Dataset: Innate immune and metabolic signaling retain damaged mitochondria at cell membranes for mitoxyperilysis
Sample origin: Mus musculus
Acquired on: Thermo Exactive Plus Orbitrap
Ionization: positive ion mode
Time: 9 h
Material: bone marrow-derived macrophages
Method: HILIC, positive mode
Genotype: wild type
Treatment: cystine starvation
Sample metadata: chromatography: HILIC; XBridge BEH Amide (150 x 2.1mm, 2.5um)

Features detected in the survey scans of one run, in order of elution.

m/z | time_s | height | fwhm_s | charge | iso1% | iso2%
275.0738 | 736 | 6.9e5 | 12 | - | - | -
311.1452 | 736 | 6.7e5 | 24 | - | - | -
69.0334 | 736 | 6.4e5 | 23 | - | - | -
381.1617 | 736 | 5.8e5 | 16 | - | - | -
135.0535 | 736 | 5.7e5 | 21 | - | - | -
61.0280 | 736 | 5.6e5 | 21 | - | - | -
157.9745 | 736 | 4.6e5 | 12 | - | - | -
133.0493 | 736 | 3.9e5 | 35 | - | - | -
133.9267 | 736 | 3.7e5 | 12 | - | - | -
271.2049 | 736 | 3.0e5 | 228 | - | - | -
113.9636 | 736 | 3.0e5 | 12 | - | - | -
520.1887 | 736 | 2.9e5 | 12 | - | - | -
80.0494 | 736 | 2.9e5 | 14 | - | - | -
67.1501 | 736 | 2.6e5 | 19 | - | - | -
91.6222 | 736 | 2.6e5 | 21 | - | - | -
69.0328 | 736 | 2.4e5 | 19 | - | - | -
188.0704 | 736 | 2.3e5 | 19 | - | - | -
227.1247 | 739 | 2.5e6 | 16 | 1 | 8 | -
72.0808 | 739 | 1.8e6 | 86 | - | - | -
172.1191 | 739 | 1.6e6 | 21 | - | - | -
115.0631 | 739 | 6.6e5 | 21 | - | - | -
371.3145 | 739 | 4.4e5 | 187 | - | - | -
150.0582 | 739 | 4.4e5 | 19 | - | - | -
187.1552 | 739 | 3.1e5 | 14 | - | - | -
241.2269 | 739 | 2.3e5 | 12 | - | - | -
111.0076 | 739 | 2.2e5 | 38 | - | - | -
150.1277 | 741 | 2.2e6 | 45 | - | - | -
236.0946 | 741 | 1.5e6 | 128 | - | - | -
239.1750 | 741 | 1.0e6 | 7 | - | - | -
161.1171 | 741 | 7.1e5 | 390 | - | - | -
116.1433 | 741 | 3.9e5 | 24 | - | - | -
178.0530 | 741 | 3.3e5 | 123 | - | - | -
139.0024 | 741 | 3.1e5 | 90 | - | - | -
290.0016 | 741 | 2.8e5 | 138 | - | - | -
345.0016 | 743 | 8.6e5 | 145 | - | - | -
146.1174 | 743 | 5.6e5 | 10 | - | - | -
226.0819 | 743 | 4.7e5 | 17 | - | - | -
524.2977 | 743 | 4.5e5 | 19 | 1 | 30 | -
318.2992 | 743 | 3.8e5 | 14 | - | - | -
243.1699 | 743 | 3.5e5 | 10 | - | - | -
197.0006 | 746 | 1.1e6 | 29 | - | - | -
115.1229 | 746 | 7.8e5 | 14 | - | - | -
174.9532 | 746 | 3.4e5 | 33 | - | - | -
172.9562 | 748 | 9.8e5 | 41 | - | - | -
215.1751 | 748 | 3.9e5 | 15 | - | - | -
451.2178 | 748 | 2.9e5 | 10 | - | - | -
548.2958 | 748 | 2.4e5 | 12 | - | - | -
526.3134 | 751 | 1.2e6 | 17 | 1 | 25 | -
363.2883 | 751 | 1.2e6 | 10 | 1 | 22 | -
181.9987 | 751 | 3.0e5 | 140 | - | - | -
227.1750 | 751 | 3.0e5 | 15 | - | - | -
139.0501 | 753 | 1.0e6 | 22 | - | - | -
98.5119 | 753 | 8.6e5 | 38 | - | - | -
110.0200 | 753 | 5.6e5 | 33 | - | - | -
173.9847 | 753 | 3.3e5 | 43 | - | - | -
81.0447 | 753 | 3.1e5 | 19 | - | - | -
267.2061 | 753 | 2.9e5 | 10 | - | - | -
621.3009 | 755 | 1.2e6 | 10 | 1 | 28 | -
643.2834 | 755 | 6.4e5 | 10 | - | - | -
603.2918 | 755 | 5.8e5 | 7 | 1 | 29 | -
166.0721 | 755 | 4.5e5 | 22 | - | - | -
418.1420 | 755 | 2.8e5 | 12 | - | - | -
195.1143 | 755 | 2.4e5 | 53 | - | - | -
339.2884 | 758 | 2.5e6 | 10 | 1 | 23 | -
87.0440 | 758 | 7.8e5 | 110 | - | - | -
174.0548 | 758 | 3.6e5 | 26 | - | - | -
352.1645 | 758 | 2.8e5 | 12 | - | - | -
206.0843 | 760 | 1.7e6 | 64 | - | - | -
116.0454 | 760 | 6.7e5 | 24 | - | - | -
202.1072 | 763 | 1.3e6 | 26 | 1 | 10 | -
88.1120 | 763 | 1.1e6 | 12 | - | - | -
367.1713 | 763 | 8.9e5 | 14 | 1 | 16 | -
281.1158 | 763 | 7.7e5 | 22 | 1 | 9 | -
321.1929 | 763 | 7.2e5 | 10 | - | - | -
242.0994 | 763 | 6.3e5 | 31 | - | - | -
184.0966 | 763 | 4.5e5 | 29 | - | - | -
253.2269 | 763 | 2.9e5 | 10 | - | - | -
394.1784 | 763 | 2.5e5 | 29 | - | - | -
323.1900 | 763 | 2.1e5 | 10 | - | - | -
601.3336 | 765 | 1.8e6 | 10 | - | - | -
623.3147 | 765 | 1.2e6 | 10 | - | - | -
260.1849 | 765 | 1.2e6 | 12 | 1 | 16 | -
171.0897 | 765 | 7.8e5 | 12 | - | - | -
341.3038 | 765 | 7.8e5 | 10 | - | - | -
391.1753 | 765 | 4.2e5 | 12 | - | - | -
298.1137 | 765 | 2.5e5 | 26 | - | - | -
136.1120 | 767 | 2.1e6 | 10 | 1 | 9 | -
153.1385 | 767 | 1.8e6 | 10 | - | - | -
159.0512 | 767 | 1.5e6 | 24 | - | - | -
280.2142 | 767 | 1.5e6 | 10 | 1 | 13 | 35
170.1413 | 767 | 1.2e6 | 10 | - | - | -
587.3540 | 767 | 1.0e6 | 10 | - | - | -
156.1382 | 767 | 6.4e5 | 14 | - | - | -
185.1282 | 767 | 5.2e5 | 12 | - | - | -
152.0566 | 767 | 3.4e5 | 26 | - | - | -
187.1438 | 767 | 3.1e5 | 12 | - | - | -
467.1949 | 767 | 2.5e5 | 12 | - | - | -
313.2727 | 767 | 2.3e5 | 17 | - | - | -
109.1011 | 767 | 2.2e5 | 22 | - | - | -
581.3070 | 770 | 1.6e6 | 10 | 1 | 26 | -
126.0661 | 770 | 6.3e5 | 24 | - | - | -
599.3177 | 770 | 4.8e5 | 10 | 1 | 41 | -
162.0581 | 770 | 2.8e5 | 93 | - | - | -
157.1335 | 772 | 2.1e6 | 12 | 1 | 8 | -
318.1803 | 772 | 1.4e6 | 14 | 1 | 21 | -
585.3388 | 772 | 7.2e5 | 10 | - | - | -
155.1542 | 772 | 5.9e5 | 12 | - | - | -
132.1018 | 772 | 5.5e5 | 19 | - | - | -
130.0651 | 772 | 2.1e5 | 10 | - | - | -
274.0915 | 775 | 3.0e6 | 14 | 1 | 12 | -
83.0854 | 775 | 1.5e6 | 376 | 1 | 7 | -
292.1019 | 775 | 1.5e6 | 14 | 1 | 12 | -
172.1565 | 775 | 1.4e6 | 10 | - | - | -
124.0869 | 775 | 9.6e5 | 10 | - | - | -
700.5695 | 775 | 8.4e5 | 10 | 1 | 39 | -
520.5082 | 775 | 4.6e5 | 10 | - | - | -
342.2377 | 775 | 4.4e5 | 29 | - | - | -
862.6213 | 775 | 4.1e5 | 10 | 1 | 47 | -
588.3551 | 775 | 3.9e5 | 14 | 2 | 72 | -
682.5586 | 775 | 3.0e5 | 10 | - | - | -
579.3480 | 775 | 2.9e5 | 10 | 2 | 78 | -
538.5188 | 775 | 2.4e5 | 10 | - | - | -
261.1439 | 777 | 3.5e5 | 14 | - | - | -
169.1334 | 777 | 3.4e5 | 17 | - | - | -
279.1696 | 779 | 2.2e6 | 19 | 1 | 19 | -
125.1073 | 779 | 1.3e6 | 15 | - | - | -
213.1959 | 779 | 1.1e6 | 10 | - | - | -
377.1445 | 779 | 1.1e6 | 12 | 1 | 20 | -
559.3229 | 779 | 4.3e5 | 10 | - | - | -
239.2113 | 782 | 2.9e5 | 12 | - | - | -
265.1539 | 787 | 1.8e6 | 28 | - | - | -
144.9820 | 787 | 1.2e6 | 26 | - | - | -
199.1803 | 787 | 7.0e5 | 10 | - | - | -
87.0916 | 787 | 5.5e5 | 40 | - | - | -
146.9801 | 787 | 5.2e5 | 21 | - | - | -
272.1849 | 787 | 4.8e5 | 12 | - | - | -
441.3313 | 787 | 2.5e5 | 12 | - | - | -
246.2057 | 789 | 1.8e6 | 19 | 1 | 12 | -
187.1439 | 789 | 1.5e6 | 14 | 1 | 8 | -
465.3442 | 789 | 1.4e6 | 10 | - | - | -
184.1442 | 789 | 6.6e5 | 12 | - | - | -
120.0807 | 789 | 3.9e5 | 29 | - | - | -
253.1904 | 789 | 3.2e5 | 12 | - | - | -
166.0861 | 789 | 2.4e5 | 14 | - | - | -
159.1490 | 789 | 2.4e5 | 36 | - | - | -
206.1748 | 789 | 2.1e5 | 10 | - | - | -
419.3146 | 791 | 1.8e6 | 374 | - | - | -
225.1956 | 791 | 5.4e5 | 9 | - | - | -
172.1694 | 791 | 4.8e5 | 14 | - | - | -
307.2663 | 791 | 3.8e5 | 9 | - | - | -
132.0655 | 791 | 3.5e5 | 24 | - | - | -
295.1279 | 791 | 2.5e5 | 12 | - | - | -
441.2444 | 794 | 1.5e6 | 7 | - | - | -
137.0884 | 794 | 1.1e6 | 7 | - | - | -
297.1258 | 794 | 6.8e5 | 26 | 1 | 16 | -
267.1672 | 794 | 3.0e5 | 9 | - | - | -
267.0717 | 796 | 2.2e6 | 31 | 1 | 14 | -
285.0821 | 796 | 1.7e6 | 31 | - | - | -
314.1449 | 796 | 1.7e6 | 33 | 1 | 16 | -
368.1725 | 796 | 1.3e6 | 21 | 1 | 15 | -
110.0348 | 796 | 9.6e5 | 14 | - | - | -
496.1778 | 796 | 7.3e5 | 9 | - | - | -
228.0974 | 796 | 7.3e5 | 17 | - | - | -
213.1594 | 796 | 2.9e5 | 12 | - | - | -
99.0916 | 796 | 2.3e5 | 9 | - | - | -
286.1501 | 796 | 2.3e5 | 14 | - | - | -
137.0875 | 798 | 1.2e6 | 24 | - | - | -
100.1119 | 798 | 1.0e6 | 14 | - | - | -
354.1759 | 798 | 6.7e5 | 9 | - | - | -
137.0281 | 798 | 4.7e5 | 16 | - | - | -
149.0232 | 798 | 4.4e5 | 374 | - | - | -
181.1626 | 798 | 4.0e5 | 381 | - | - | -
213.0754 | 798 | 3.3e5 | 312 | - | - | -
266.1379 | 801 | 1.0e6 | 7 | - | - | -
197.1646 | 801 | 5.9e5 | 14 | - | - | -
285.2164 | 801 | 4.4e5 | 12 | - | - | -
266.1573 | 801 | 2.6e5 | 28 | - | - | -
137.0032 | 803 | 1.2e6 | 12 | - | - | -
184.1694 | 803 | 9.1e5 | 14 | - | - | -
88.0868 | 803 | 5.6e5 | 9 | - | - | -
433.3302 | 803 | 4.4e5 | 348 | - | - | -
102.0912 | 803 | 4.2e5 | 16 | - | - | -
714.0611 | 803 | 2.9e5 | 64 | - | - | -
71.0370 | 803 | 2.4e5 | 86 | - | - | -
178.1435 | 803 | 2.3e5 | 19 | - | - | -
559.3435 | 806 | 1.2e6 | 12 | 1 | 31 | -
139.0523 | 806 | 8.9e5 | 33 | 1 | 11 | -
450.0469 | 806 | 6.2e5 | 50 | - | - | -
73.0760 | 806 | 3.3e5 | 12 | - | - | -
144.1130 | 806 | 2.9e5 | 9 | - | - | -
136.0375 | 806 | 2.3e5 | 12 | - | - | -
60.0446 | 808 | 1.3e6 | 96 | - | - | -
123.1167 | 808 | 1.0e6 | 9 | - | - | -
168.1381 | 808 | 8.5e5 | 12 | - | - | -
186.1617 | 808 | 6.3e5 | 7 | - | - | -
137.0287 | 808 | 5.9e5 | 21 | - | - | -
141.1021 | 808 | 4.3e5 | 17 | - | - | -
316.2221 | 808 | 4.0e5 | 14 | - | - | -
112.0756 | 808 | 3.7e5 | 16 | - | - | -
733.9554 | 808 | 2.2e5 | 19 | 2 | 120 | -
171.1319 | 808 | 2.2e5 | 14 | - | - | -
264.1071 | 810 | 1.4e6 | 12 | - | - | -
206.1748 | 810 | 7.6e5 | 9 | - | - | -
185.1283 | 810 | 6.7e5 | 16 | - | - | -
137.0629 | 810 | 5.4e5 | 28 | - | - | -
404.2349 | 810 | 3.4e5 | 293 | - | - | -
204.1227 | 810 | 2.5e5 | 12 | - | - | -
173.9846 | 813 | 4.2e5 | 38 | - | - | -
400.0093 | 813 | 3.5e5 | 28 | - | - | -
336.1366 | 813 | 3.1e5 | 19 | - | - | -
130.1225 | 813 | 2.5e5 | 19 | - | - | -
397.0434 | 813 | 2.3e5 | 87 | - | - | -
244.1538 | 815 | 1.1e6 | 9 | - | - | -
358.9830 | 815 | 4.6e5 | 28 | - | - | -
328.1372 | 815 | 3.5e5 | 28 | - | - | -
67.0290 | 815 | 2.9e5 | 28 | - | - | -
182.1650 | 815 | 2.6e5 | 24 | - | - | -
136.0378 | 815 | 2.6e5 | 9 | - | - | -
705.8605 | 815 | 2.5e5 | 19 | 2 | 76 | -
120.0192 | 815 | 2.3e5 | 28 | - | - | -
271.0944 | 815 | 2.2e5 | 26 | - | - | -
102.0994 | 815 | 2.2e5 | 94 | - | - | -
537.1683 | 817 | 2.4e6 | 16 | 1 | 17 | -
678.9006 | 817 | 2.4e6 | 14 | 2 | 64 | -
119.0351 | 817 | 2.0e6 | 31 | - | - | -
281.1158 | 817 | 1.8e6 | 12 | - | - | -
559.1494 | 817 | 1.7e6 | 7 | 1 | 18 | -
137.0034 | 817 | 1.5e6 | 14 | - | - | -
110.0348 | 817 | 1.1e6 | 9 | - | - | -
292.1019 | 817 | 7.1e5 | 19 | 1 | 10 | -
689.8915 | 817 | 7.0e5 | 14 | 2 | 77 | -
819.2848 | 817 | 4.6e5 | 14 | 1 | 32 | -
669.8964 | 817 | 4.5e5 | 14 | 2 | 92 | -
680.8860 | 817 | 3.9e5 | 9 | 2 | 82 | -
700.8826 | 817 | 3.0e5 | 12 | 2 | 94 | -
465.3445 | 817 | 2.9e5 | 9 | - | - | -
133.0493 | 817 | 2.2e5 | 33 | - | - | -
173.1647 | 820 | 1.3e6 | 10 | - | - | -
274.0914 | 820 | 1.1e6 | 17 | 1 | 15 | -
146.1175 | 820 | 2.3e5 | 26 | - | - | -
157.1334 | 822 | 1.6e6 | 10 | - | - | -
104.0939 | 822 | 2.7e5 | 12 | - | - | -
104.1348 | 824 | 1.4e6 | 7 | - | - | -
448.0498 | 824 | 1.4e6 | 52 | - | - | -
391.0524 | 824 | 1.3e6 | 109 | - | - | -
499.0562 | 824 | 7.4e5 | 50 | - | - | -
442.0586 | 824 | 6.6e5 | 84 | - | - | -
60.0809 | 824 | 6.3e5 | 14 | - | - | -
719.0556 | 824 | 5.9e5 | 99 | - | - | -
136.0755 | 824 | 5.7e5 | 14 | - | - | -
501.0532 | 824 | 5.7e5 | 50 | - | - | -
503.0500 | 824 | 3.3e5 | 47 | - | - | -
245.1894 | 824 | 2.7e5 | 85 | - | - | -
721.0526 | 824 | 2.6e5 | 85 | - | - | -
711.0673 | 827 | 2.8e6 | 94 | 1 | 8 | -
172.9562 | 827 | 2.7e6 | 80 | - | - | -
197.0006 | 827 | 1.9e6 | 45 | 1 | 6 | -
393.0495 | 827 | 1.2e6 | 113 | - | - | -
144.9379 | 827 | 6.3e5 | 28 | - | - | -
497.0590 | 827 | 6.0e5 | 50 | - | - | -
124.0869 | 827 | 5.5e5 | 28 | - | - | -
89.5067 | 827 | 4.7e5 | 21 | - | - | -
149.9879 | 827 | 4.1e5 | 12 | - | - | -
140.9512 | 827 | 3.9e5 | 24 | - | - | -
108.9614 | 827 | 3.3e5 | 26 | - | - | -
168.9824 | 827 | 3.0e5 | 17 | - | - | -
139.9878 | 827 | 2.7e5 | 31 | - | - | -
153.9788 | 827 | 2.6e5 | 26 | - | - | -
552.0599 | 827 | 2.5e5 | 26 | - | - | -
129.9344 | 827 | 2.1e5 | 14 | - | - | -
713.0644 | 829 | 3.3e6 | 99 | - | - | -
715.0614 | 829 | 2.6e6 | 97 | - | - | -
446.0528 | 829 | 2.0e6 | 55 | - | - | -
444.0557 | 829 | 1.8e6 | 55 | - | - | -
709.0702 | 829 | 1.4e6 | 111 | - | - | -
104.0788 | 829 | 1.1e6 | 14 | - | - | -
368.1594 | 829 | 7.8e5 | 12 | - | - | -
395.0465 | 829 | 7.6e5 | 92 | - | - | -
389.0553 | 829 | 6.4e5 | 101 | - | - | -
88.0635 | 829 | 4.6e5 | 66 | - | - | -
104.1184 | 829 | 4.0e5 | 10 | - | - | -
707.0730 | 829 | 3.9e5 | 92 | - | - | -
342.0433 | 832 | 2.6e6 | 116 | - | - | -
344.0403 | 832 | 6.1e5 | 116 | - | - | -
127.1229 | 834 | 6.4e5 | 10 | - | - | -
157.0971 | 834 | 4.0e5 | 7 | - | - | -
339.0463 | 834 | 2.5e5 | 99 | - | - | -
72.0808 | 836 | 2.5e6 | 12 | - | - | -
265.1541 | 836 | 1.7e6 | 12 | 1 | 16 | -
181.0374 | 836 | 1.2e6 | 118 | - | - | -
134.1175 | 836 | 6.9e5 | 10 | - | - | -
199.1804 | 836 | 4.2e5 | 10 | - | - | -
201.1597 | 836 | 2.3e5 | 10 | - | - | -
120.1018 | 839 | 3.3e6 | 12 | - | - | -
232.1539 | 839 | 2.5e6 | 22 | 1 | 12 | -
285.0462 | 839 | 2.2e6 | 97 | - | - | -
287.0433 | 839 | 1.3e6 | 95 | - | - | -
283.0492 | 839 | 1.3e6 | 106 | - | - | -
117.1022 | 839 | 5.4e5 | 12 | - | - | -
533.3553 | 839 | 3.5e5 | 31 | 2 | 69 | -
116.0818 | 841 | 1.3e6 | 10 | - | - | -
304.1648 | 841 | 6.3e5 | 14 | 1 | 16 | -
232.0432 | 841 | 5.5e5 | 45 | - | - | -
289.0403 | 841 | 4.3e5 | 54 | - | - | -
105.0900 | 841 | 2.6e5 | 75 | - | - | -
234.0402 | 841 | 2.2e5 | 44 | - | - | -
524.3500 | 844 | 2.5e5 | 29 | - | - | -
334.1123 | 846 | 2.2e6 | 12 | 1 | 16 | -
104.0818 | 846 | 1.7e6 | 7 | - | - | -
102.0913 | 846 | 1.3e6 | 12 | - | - | -
461.2532 | 846 | 7.2e5 | 9 | - | - | -
87.0916 | 846 | 6.0e5 | 35 | - | - | -
496.1654 | 846 | 5.2e5 | 12 | - | - | -
862.6214 | 846 | 3.9e5 | 9 | 1 | 56 | -
332.1807 | 846 | 3.7e5 | 7 | - | - | -
186.9299 | 846 | 3.0e5 | 56 | - | - | -
717.0584 | 848 | 1.6e6 | 109 | - | - | -
236.0946 | 848 | 1.6e6 | 40 | 1 | 11 | 14
118.1226 | 848 | 7.5e5 | 11 | - | - | -
91.0536 | 848 | 5.6e5 | 11 | - | - | -
294.9922 | 848 | 5.1e5 | 14 | - | - | -
70.0651 | 848 | 4.7e5 | 35 | - | - | -
86.0599 | 848 | 4.4e5 | 9 | - | - | -
221.0917 | 848 | 4.4e5 | 11 | - | - | -
230.0461 | 848 | 3.8e5 | 102 | - | - | -
178.0531 | 848 | 3.5e5 | 37 | - | - | -
780.9318 | 848 | 3.3e5 | 9 | - | - | -
807.8919 | 848 | 3.0e5 | 9 | - | - | -
104.0705 | 848 | 2.8e5 | 32 | - | - | -
255.1737 | 848 | 2.4e5 | 68 | - | - | -
553.0582 | 848 | 2.3e5 | 57 | - | - | -
150.1123 | 851 | 2.3e6 | 9 | - | - | -
129.1021 | 851 | 1.7e6 | 11 | - | - | -
263.1416 | 851 | 1.7e6 | 11 | - | - | -
170.0599 | 851 | 1.4e6 | 14 | 1 | 15 | -
144.9820 | 851 | 1.2e6 | 21 | - | - | -
77.0383 | 851 | 9.8e5 | 7 | - | - | -
130.0650 | 851 | 9.7e5 | 16 | - | - | -
296.9927 | 851 | 9.6e5 | 14 | - | - | -
245.0585 | 851 | 8.7e5 | 25 | - | - | -
143.0727 | 851 | 7.4e5 | 16 | - | - | -
206.0939 | 851 | 7.2e5 | 11 | - | - | -
166.0304 | 851 | 6.4e5 | 14 | - | - | -
189.0677 | 851 | 5.7e5 | 16 | - | - | -
146.9802 | 851 | 5.6e5 | 28 | - | - | -
142.0650 | 851 | 4.9e5 | 14 | - | - | -
298.9886 | 851 | 4.7e5 | 14 | - | - | -
84.0807 | 851 | 4.1e5 | 16 | - | - | -
117.0569 | 851 | 3.5e5 | 11 | - | - | -
160.0755 | 851 | 3.5e5 | 16 | - | - | -
115.0538 | 851 | 3.1e5 | 9 | - | - | -
227.0787 | 851 | 2.9e5 | 9 | - | - | -
71.0370 | 851 | 2.8e5 | 42 | - | - | -
103.9554 | 851 | 2.6e5 | 14 | - | - | -
321.0368 | 851 | 2.4e5 | 14 | - | - | -
115.1229 | 851 | 2.1e5 | 44 | - | - | -
74.0234 | 851 | 2.1e5 | 16 | - | - | -
131.1178 | 853 | 2.0e6 | 11 | - | - | -
120.0462 | 853 | 1.2e6 | 11 | - | - | -
423.0607 | 853 | 6.1e5 | 11 | - | - | -
79.0541 | 853 | 5.9e5 | 16 | - | - | -
115.9574 | 853 | 5.5e5 | 37 | - | - | -
120.0112 | 853 | 4.6e5 | 25 | - | - | -
104.0616 | 853 | 4.2e5 | 11 | - | - | -
301.0043 | 853 | 4.1e5 | 14 | - | - | -
206.0842 | 853 | 3.4e5 | 18 | - | - | -
188.0026 | 853 | 2.7e5 | 11 | - | - | -
178.0160 | 853 | 2.5e5 | 16 | - | - | -
198.9066 | 853 | 2.3e5 | 61 | - | - | -
255.9815 | 855 | 3.2e6 | 14 | 1 | 10 | 28
107.0490 | 855 | 2.8e6 | 14 | 1 | 7 | -
88.0756 | 855 | 1.9e6 | 49 | - | - | -
121.0777 | 855 | 1.9e6 | 14 | - | - | -
282.0263 | 855 | 1.9e6 | 14 | 1 | 13 | 32
167.0833 | 855 | 1.9e6 | 14 | 1 | 16 | -
93.0698 | 855 | 1.6e6 | 14 | - | - | -
506.2424 | 855 | 1.5e6 | 9 | 1 | 17 | -
91.0540 | 855 | 1.5e6 | 11 | - | - | -
77.0383 | 855 | 1.4e6 | 9 | - | - | -
190.0860 | 855 | 1.2e6 | 14 | - | - | -
129.1385 | 855 | 1.2e6 | 25 | - | - | -
299.0083 | 855 | 9.6e5 | 16 | - | - | -
261.9745 | 855 | 9.1e5 | 14 | - | - | -
119.0729 | 855 | 9.1e5 | 9 | - | - | -
105.0698 | 855 | 8.8e5 | 11 | - | - | -
128.0527 | 855 | 8.8e5 | 27 | - | - | -
148.0755 | 855 | 6.4e5 | 14 | - | - | -
121.0646 | 855 | 6.3e5 | 14 | - | - | -
189.0576 | 855 | 6.1e5 | 25 | - | - | -
184.9329 | 855 | 6.0e5 | 42 | - | - | -
114.0661 | 855 | 4.5e5 | 42 | - | - | -
297.0078 | 855 | 4.2e5 | 16 | - | - | -
158.1650 | 855 | 3.8e5 | 27 | - | - | -
65.0385 | 855 | 3.2e5 | 14 | - | - | -
387.0837 | 855 | 3.2e5 | 11 | - | - | -
254.9846 | 855 | 3.1e5 | 9 | - | - | -
425.0563 | 855 | 2.9e5 | 9 | - | - | -
382.2074 | 855 | 2.9e5 | 9 | - | - | -
495.0621 | 855 | 2.7e5 | 25 | - | - | -
175.0574 | 855 | 2.5e5 | 16 | - | - | -
